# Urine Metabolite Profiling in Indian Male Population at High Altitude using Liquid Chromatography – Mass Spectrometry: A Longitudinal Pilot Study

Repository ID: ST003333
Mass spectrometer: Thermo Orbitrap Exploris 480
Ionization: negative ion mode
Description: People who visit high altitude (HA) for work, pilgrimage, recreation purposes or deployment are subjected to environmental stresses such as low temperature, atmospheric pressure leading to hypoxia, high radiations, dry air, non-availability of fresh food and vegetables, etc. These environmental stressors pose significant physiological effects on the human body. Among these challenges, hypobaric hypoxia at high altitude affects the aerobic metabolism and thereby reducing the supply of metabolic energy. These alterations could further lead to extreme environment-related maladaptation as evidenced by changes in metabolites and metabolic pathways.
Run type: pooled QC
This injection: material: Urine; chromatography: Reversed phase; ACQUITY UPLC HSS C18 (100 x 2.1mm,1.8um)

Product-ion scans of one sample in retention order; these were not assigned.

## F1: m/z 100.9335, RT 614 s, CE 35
> 99.926	2
> 100.933	100

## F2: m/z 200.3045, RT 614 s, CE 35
> 57.034	1
> 87.045	2
> 101.870	1
> 113.061	1
> 158.118	2
> 162.839	100
> 163.839	3
> 164.836	94
> 165.836	2

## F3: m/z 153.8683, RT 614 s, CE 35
> 153.868	100

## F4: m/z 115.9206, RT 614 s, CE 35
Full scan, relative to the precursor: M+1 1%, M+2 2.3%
> 73.029	6
> 99.009	1
> 99.926	7
> 115.921	100

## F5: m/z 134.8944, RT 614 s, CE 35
> 75.009	1
> 99.926	1
> 134.894	100

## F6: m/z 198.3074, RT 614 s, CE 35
> 74.025	2
> 155.107	2
> 160.842	35
> 162.839	100
> 163.839	3

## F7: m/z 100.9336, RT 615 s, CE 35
> 99.926	2
> 100.933	100

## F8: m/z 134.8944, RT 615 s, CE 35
> 93.034	38
> 93.046	60
> 94.030	41
> 96.020	30
> 99.926	100
> 112.121	34

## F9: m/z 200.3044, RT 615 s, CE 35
> 87.045	2
> 113.061	1
> 139.113	2
> 158.118	2
> 162.839	100
> 163.839	2
> 164.836	87
> 165.836	2

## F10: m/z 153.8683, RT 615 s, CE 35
> 94.925	1
> 153.868	100

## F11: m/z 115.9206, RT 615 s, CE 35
> 73.029	6
> 74.025	1
> 99.926	6
> 100.926	1
> 115.921	100

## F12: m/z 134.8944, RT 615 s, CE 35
> 75.009	1
> 99.926	1
> 134.894	100

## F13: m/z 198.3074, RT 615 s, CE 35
> 155.108	2
> 160.842	33
> 162.839	100
> 163.839	2

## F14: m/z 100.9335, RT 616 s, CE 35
> 99.926	2
> 100.933	100

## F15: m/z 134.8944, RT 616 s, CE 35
> 93.045	59
> 94.030	44
> 99.926	100
> 129.952	31

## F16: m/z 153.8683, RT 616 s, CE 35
> 94.925	1
> 153.868	100

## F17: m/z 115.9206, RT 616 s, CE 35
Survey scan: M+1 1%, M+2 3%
> 73.029	6
> 99.926	7
> 100.926	1
> 115.921	100

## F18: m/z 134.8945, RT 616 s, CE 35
> 99.926	1
> 134.894	100

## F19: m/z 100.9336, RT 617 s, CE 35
> 83.931	1
> 100.933	100

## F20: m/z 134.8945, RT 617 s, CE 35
> 45.059	36
> 93.046	46
> 94.030	60
> 99.926	100

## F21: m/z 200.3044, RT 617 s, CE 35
> 87.045	2
> 139.113	1
> 158.118	2
> 162.839	100
> 163.839	2
> 164.836	94
> 165.836	2

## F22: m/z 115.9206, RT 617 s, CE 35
> 73.029	5
> 74.025	1
> 99.926	6
> 100.926	1
> 115.921	100

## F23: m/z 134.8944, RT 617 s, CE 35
> 99.925	1
> 134.894	100

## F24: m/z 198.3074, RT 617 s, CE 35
> 74.024	1
> 155.108	1
> 160.842	36
> 162.839	100
> 163.839	2

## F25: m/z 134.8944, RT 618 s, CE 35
> 49.988	27
> 50.901	31
> 69.047	27
> 90.008	26
> 93.034	44
> 94.029	31
> 99.926	100

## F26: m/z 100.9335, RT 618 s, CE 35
> 99.925	2
> 100.933	100

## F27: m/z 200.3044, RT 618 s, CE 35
> 87.045	2
> 113.060	1
> 158.118	1
> 162.839	100
> 163.839	2
> 164.836	93
> 165.836	2

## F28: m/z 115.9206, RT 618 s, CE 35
> 73.029	7
> 99.926	6
> 115.921	100

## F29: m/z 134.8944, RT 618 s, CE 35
> 99.926	1
> 134.894	100

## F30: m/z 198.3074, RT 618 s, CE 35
> 74.025	1
> 160.842	39
> 162.839	100
> 163.839	3

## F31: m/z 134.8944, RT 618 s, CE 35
> 40.066	62
> 56.015	47
> 62.065	51
> 88.955	50
> 99.926	100

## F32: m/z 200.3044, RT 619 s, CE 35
> 87.045	2
> 113.060	1
> 139.113	2
> 145.895	1
> 156.190	1
> 158.118	2
> 162.839	100
> 163.839	3
> 164.836	93
> 165.836	2

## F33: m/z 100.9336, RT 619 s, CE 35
> 58.030	1
> 83.931	1
> 100.933	100

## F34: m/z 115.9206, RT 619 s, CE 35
> 73.029	6
> 74.024	1
> 99.926	6
> 115.921	100

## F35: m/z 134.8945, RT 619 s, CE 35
> 99.926	1
> 134.894	100

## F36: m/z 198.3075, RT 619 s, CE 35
> 160.842	35
> 161.842	1
> 162.839	100
> 163.839	2

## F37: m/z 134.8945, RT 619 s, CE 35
> 46.675	29
> 51.053	27
> 60.676	26
> 62.773	24
> 73.198	27
> 74.575	27
> 80.131	33
> 99.926	100
> 106.253	25
> 115.444	29

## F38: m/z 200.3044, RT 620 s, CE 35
> 87.045	2
> 139.113	2
> 158.118	2
> 162.839	100
> 163.839	2
> 164.836	87
> 165.836	2

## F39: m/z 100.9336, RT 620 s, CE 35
> 99.926	2
> 100.933	100

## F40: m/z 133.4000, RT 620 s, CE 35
> 62.009	5
> 87.045	3
> 100.933	22
> 101.933	3
> 115.920	100
> 116.921	12

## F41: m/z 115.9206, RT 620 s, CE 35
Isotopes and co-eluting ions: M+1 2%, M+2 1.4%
> 59.014	1
> 73.029	6
> 74.024	1
> 99.926	14
> 100.926	1
> 115.921	100

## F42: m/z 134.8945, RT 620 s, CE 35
> 134.865	1
> 134.894	100

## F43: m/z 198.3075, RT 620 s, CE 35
> 74.025	2
> 160.842	37
> 161.842	1
> 162.839	100
> 163.839	3

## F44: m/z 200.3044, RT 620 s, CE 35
> 87.045	2
> 121.029	1
> 155.107	1
> 158.118	2
> 162.839	100
> 163.839	2
> 164.836	93
> 165.836	2

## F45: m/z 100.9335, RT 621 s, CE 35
> 99.926	2
> 100.933	100

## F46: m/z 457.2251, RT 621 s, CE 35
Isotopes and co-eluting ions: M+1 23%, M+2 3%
> 92.928	1
> 100.933	100
> 101.934	8
> 115.921	2
> 116.928	4
> 154.944	2
> 172.954	4
> 283.264	1

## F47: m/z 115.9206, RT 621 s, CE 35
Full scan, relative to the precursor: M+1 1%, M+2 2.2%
> 73.029	5
> 99.926	6
> 115.921	100

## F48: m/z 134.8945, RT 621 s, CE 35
> 134.865	1
> 134.894	100
> 135.030	1

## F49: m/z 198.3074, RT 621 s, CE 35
> 74.025	2
> 155.108	1
> 160.842	36
> 162.839	100
> 163.839	2

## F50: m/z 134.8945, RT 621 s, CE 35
> 43.957	37
> 59.022	36
> 93.046	69
> 94.030	61
> 99.926	100
> 109.947	35

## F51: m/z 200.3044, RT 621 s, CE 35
> 87.045	2
> 99.926	1
> 125.873	1
> 139.113	1
> 158.118	1
> 162.839	100
> 163.839	2
> 164.836	91
> 165.836	2

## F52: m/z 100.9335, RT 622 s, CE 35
> 83.931	1
> 100.933	100

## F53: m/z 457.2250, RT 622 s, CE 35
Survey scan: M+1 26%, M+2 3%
> 92.928	2
> 100.933	100
> 101.934	8
> 115.920	2
> 116.928	6
> 154.944	3
> 172.954	5
> 283.263	2

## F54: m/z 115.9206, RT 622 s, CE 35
> 73.029	5
> 99.926	7
> 100.926	1
> 115.921	100

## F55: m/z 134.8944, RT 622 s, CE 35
> 75.009	1
> 99.926	1
> 134.894	100

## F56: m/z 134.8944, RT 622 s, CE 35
> 40.914	35
> 75.011	31
> 93.034	40
> 93.045	54
> 94.030	40
> 99.926	100
> 102.126	36
> 120.957	32

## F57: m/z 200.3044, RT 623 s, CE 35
> 87.045	3
> 114.984	1
> 139.113	2
> 155.107	1
> 162.839	100
> 163.840	1
> 164.836	98
> 165.836	2
> 191.934	1

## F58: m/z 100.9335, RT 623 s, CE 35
> 83.931	1
> 100.933	100

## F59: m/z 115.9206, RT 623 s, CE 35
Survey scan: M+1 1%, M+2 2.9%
> 73.029	5
> 74.024	1
> 99.926	5
> 115.921	100

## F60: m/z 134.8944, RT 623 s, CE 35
> 63.006	1
> 99.926	1
> 134.894	100

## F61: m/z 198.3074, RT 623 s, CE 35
> 74.025	1
> 155.108	2
> 160.842	38
> 162.839	100
> 163.839	2

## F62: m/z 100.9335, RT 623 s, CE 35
> 83.931	1
> 100.933	100

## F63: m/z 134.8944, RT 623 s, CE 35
> 58.921	35
> 93.046	49
> 94.029	47
> 99.926	100
> 128.027	34
